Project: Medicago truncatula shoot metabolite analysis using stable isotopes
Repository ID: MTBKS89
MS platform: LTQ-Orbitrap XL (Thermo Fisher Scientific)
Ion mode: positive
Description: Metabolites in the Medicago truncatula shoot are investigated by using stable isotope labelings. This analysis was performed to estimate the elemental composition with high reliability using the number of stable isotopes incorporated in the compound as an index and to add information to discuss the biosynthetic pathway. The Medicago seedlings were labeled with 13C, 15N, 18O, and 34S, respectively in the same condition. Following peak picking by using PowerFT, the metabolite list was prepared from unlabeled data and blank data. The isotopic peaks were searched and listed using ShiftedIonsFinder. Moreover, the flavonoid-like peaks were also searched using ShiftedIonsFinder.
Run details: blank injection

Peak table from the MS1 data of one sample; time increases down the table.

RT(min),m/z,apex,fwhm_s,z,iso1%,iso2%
54.46,443.241,1.6e4,72,-,-,-
54.46,627.336,1.5e4,32,-,-,-
54.46,498.328,1.4e4,38,-,-,-
54.46,525.304,1.3e4,43,-,-,-
54.46,675.481,1.1e4,17,-,-,-
54.49,727.513,1.8e4,62,-,-,-
54.49,712.523,1.8e4,66,-,-,-
54.49,478.266,1.6e4,59,-,-,-
54.49,719.347,1.4e4,30,-,-,-
54.53,761.592,1.6e4,21,-,-,-
54.53,595.310,1.6e4,32,-,-,-
54.53,404.229,1.3e4,15,-,-,-
54.53,565.351,1.3e4,19,-,-,-
54.56,804.606,2.5e4,11,-,-,-
54.56,685.342,1.9e4,175,-,-,-
54.56,327.142,1.9e4,139,-,-,-
54.56,866.462,1.9e4,240,-,-,-
54.56,671.543,1.6e4,44,-,-,-
54.56,584.329,1.3e4,25,-,-,-
54.56,559.310,1.3e4,54,-,-,-
54.56,565.568,1.2e4,19,-,-,-
54.56,716.569,1.2e4,23,-,-,-
54.56,733.363,1.1e4,13,-,-,-
54.60,621.310,1.4e4,19,-,-,-
54.60,673.342,1.2e4,17,-,-,-
54.60,603.497,1.1e4,25,-,-,-
54.60,547.434,1.1e4,13,-,-,-
54.63,476.291,2.3e4,19,-,-,-
54.63,587.502,1.9e4,47,-,-,-
54.63,459.266,1.7e4,8,-,-,-
54.63,334.186,1.3e4,38,-,-,-
54.63,695.508,1.2e4,19,-,-,-
54.63,590.288,1.1e4,15,-,-,-
54.67,462.389,1.5e4,23,-,-,-
54.67,741.493,1.4e4,27,-,-,-
54.67,1094.497,1.2e4,11,-,-,-
54.74,760.577,2.4e4,23,-,-,-
54.74,464.250,1.5e4,78,-,-,-
54.74,479.226,1.2e4,13,-,-,-
54.77,716.553,3.2e4,15,-,-,-
54.77,1114.466,2.5e4,11,-,-,-
54.77,669.347,2.1e4,43,-,-,-
54.77,536.307,1.7e4,27,-,-,-
54.77,665.461,1.7e4,70,-,-,-
54.77,587.549,1.6e4,39,-,-,-
54.77,627.336,1.5e4,10,-,-,-
54.77,832.296,1.5e4,55,-,-,-
54.77,464.286,1.5e4,66,-,-,-
54.77,555.315,1.4e4,30,-,-,-
54.77,749.520,1.4e4,46,-,-,-
54.77,684.542,1.4e4,91,-,-,-
54.77,365.158,1.3e4,42,-,-,-
54.77,188.641,1.3e4,21,-,-,-
54.77,645.346,1.3e4,23,-,-,-
54.77,509.273,1.2e4,19,-,-,-
54.81,200.388,2.1e4,13,-,-,-
54.81,751.535,1.9e4,114,-,-,-
54.81,688.493,1.8e4,49,-,-,-
54.81,629.476,1.8e4,19,-,-,-
54.81,1149.327,1.7e4,104,-,-,-
54.81,715.353,1.7e4,30,-,-,-
54.81,617.279,1.6e4,37,-,-,-
54.81,671.545,1.6e4,25,-,-,-
54.81,540.302,1.6e4,105,-,-,-
54.81,756.555,1.4e4,46,-,-,-
54.81,207.124,1.3e4,70,-,-,-
54.81,761.394,1.3e4,38,-,-,-
54.81,793.445,1.3e4,33,-,-,-
54.81,422.291,1.1e4,21,-,-,-
54.85,523.252,1.2e4,52,-,-,-
54.88,500.256,1.7e4,107,-,-,-
54.88,575.269,1.5e4,72,-,-,-
54.88,721.363,1.4e4,21,-,-,-
54.88,848.273,1.4e4,40,-,-,-
54.88,647.450,1.2e4,17,-,-,-
54.88,725.437,1.1e4,13,-,-,-
54.92,393.207,4.1e4,15,-,-,-
54.92,672.527,3.3e4,15,-,-,-
54.92,1147.329,2.7e4,141,-,-,-
54.92,1445.403,2.0e4,209,-,-,-
54.92,726.477,1.4e4,11,-,-,-
54.92,1442.403,1.3e4,59,-,-,-
54.92,579.424,1.2e4,23,-,-,-
54.95,374.304,2.4e4,17,-,-,-
54.95,669.493,2.0e4,61,-,-,-
54.95,367.210,1.8e4,48,-,-,-
54.95,434.276,1.7e4,89,-,-,-
54.95,677.497,1.7e4,20,-,-,-
54.95,639.482,1.2e4,15,-,-,-
54.95,481.278,1.2e4,23,-,-,-
54.95,534.328,1.2e4,17,-,-,-
54.98,487.252,1.2e4,25,-,-,-
55.02,378.213,2.1e4,252,-,-,-
55.02,660.543,1.5e4,18,-,-,-
55.02,404.198,1.3e4,15,-,-,-
55.02,366.213,1.2e4,18,-,-,-
55.02,583.310,1.1e4,20,-,-,-
55.05,518.266,1.7e4,157,-,-,-
55.05,408.260,1.1e4,25,-,-,-
55.09,566.318,1.6e4,128,-,-,-
55.09,643.589,1.5e4,31,-,-,-
55.09,324.202,1.2e4,35,-,-,-
55.09,760.576,1.0e4,8,-,-,-
55.12,1146.328,2.7e4,146,-,-,-
55.12,700.537,1.7e4,30,-,-,-
55.12,686.558,1.7e4,28,-,-,-
55.12,589.430,1.5e4,10,-,-,-
55.12,297.131,1.2e4,19,-,-,-
55.12,393.189,1.2e4,46,-,-,-
55.16,475.377,3.0e4,26,-,-,-
55.16,545.455,2.0e4,126,-,-,-
55.16,478.302,1.5e4,63,-,-,-
55.16,687.544,1.4e4,27,-,-,-
55.16,749.474,1.4e4,16,-,-,-
55.16,580.334,1.2e4,20,-,-,-
55.19,1148.327,2.5e4,144,-,-,-
55.19,649.505,1.8e4,152,-,-,-
55.19,398.187,1.7e4,97,-,-,-
55.19,313.163,1.4e4,26,-,-,-
55.22,545.403,2.1e4,14,-,-,-
55.22,534.261,1.8e4,157,-,-,-
55.22,701.337,1.7e4,199,-,-,-
55.22,470.260,1.5e4,22,-,-,-
55.22,462.271,1.4e4,47,-,-,-
55.22,451.195,1.4e4,34,-,-,-
55.22,695.508,1.4e4,21,-,-,-
55.22,661.305,1.4e4,57,-,-,-
55.22,625.321,1.4e4,18,-,-,-
55.22,484.276,1.3e4,55,-,-,-
55.25,597.325,1.8e4,244,-,-,-
55.25,423.236,1.6e4,126,-,-,-
55.25,755.494,1.5e4,49,-,-,-
55.25,721.363,1.5e4,17,-,-,-
55.25,188.613,1.4e4,140,-,-,-
55.28,501.377,3.5e4,13,-,-,-
55.28,621.310,1.9e4,125,-,-,-
55.28,712.523,1.8e4,21,-,-,-
55.28,757.464,1.7e4,30,-,-,-
55.28,727.514,1.6e4,11,-,-,-
55.28,677.337,1.5e4,66,-,-,-
55.28,613.284,1.4e4,21,-,-,-
55.32,265.253,2.9e4,11,-,-,-
55.32,929.227,2.2e4,74,-,-,-
55.32,493.226,2.1e4,169,-,-,-
55.32,703.477,1.8e4,11,-,-,-
55.32,442.214,1.8e4,177,-,-,-
55.32,487.253,1.6e4,42,-,-,-
55.32,749.520,1.4e4,17,-,-,-
55.35,200.388,2.2e4,36,-,-,-
55.35,426.234,2.1e4,14,-,-,-
55.35,928.267,2.1e4,89,-,-,-
55.35,381.153,1.8e4,120,-,-,-
55.35,188.639,1.5e4,50,-,-,-
55.35,509.273,1.5e4,27,-,-,-
55.35,188.641,1.4e4,19,-,-,-
55.35,568.334,1.3e4,27,-,-,-
55.35,188.608,1.2e4,22,-,-,-
55.38,537.165,3.7e4,49,-,-,-
55.38,655.331,1.6e4,33,-,-,-
55.38,713.496,1.5e4,15,-,-,-
55.38,627.336,1.4e4,69,-,-,-
55.38,667.477,1.4e4,9,-,-,-
55.38,589.481,1.3e4,36,-,-,-
55.41,408.369,3.7e4,16,-,-,-
55.41,311.147,1.9e4,194,-,-,-
55.41,352.197,1.9e4,46,-,-,-
55.41,631.295,1.7e4,26,-,-,-
55.41,527.284,1.6e4,47,-,-,-
55.41,635.450,1.5e4,24,-,-,-
55.44,223.064,4.1e4,12,-,-,-
55.44,538.163,3.3e4,53,-,-,-
55.44,593.159,3.1e4,10,-,-,-
55.44,297.083,2.4e4,10,-,-,-
55.44,391.342,1.7e4,8,-,-,-
55.44,351.178,1.6e4,177,-,-,-
55.44,551.284,1.4e4,16,-,-,-
55.44,523.252,1.4e4,28,-,-,-
55.44,777.550,1.4e4,22,-,-,-
55.44,705.528,1.2e4,19,-,-,-
55.48,730.584,2.8e4,163,-,-,-
55.48,1059.295,2.8e4,79,-,-,-
55.48,743.579,2.0e4,57,-,-,-
55.48,553.299,1.8e4,203,-,-,-
55.48,631.492,1.7e4,70,-,-,-
55.48,693.493,1.6e4,14,-,-,-
55.48,432.260,1.5e4,104,-,-,-
55.48,675.518,1.5e4,46,-,-,-
55.48,404.198,1.5e4,20,-,-,-
55.48,451.231,1.4e4,34,-,-,-
55.48,685.258,1.4e4,23,-,-,-
55.48,365.158,1.3e4,32,-,-,-
55.48,931.224,1.3e4,16,-,-,-
55.51,369.298,4.0e4,16,-,-,-
55.51,661.466,1.5e4,30,-,-,-
55.51,722.491,1.5e4,45,-,-,-
55.51,671.326,1.3e4,12,-,-,-
55.51,408.260,1.2e4,34,-,-,-
55.54,364.343,2.3e4,12,-,-,-
55.54,348.202,1.5e4,74,-,-,-
55.58,462.271,1.4e4,30,-,-,-
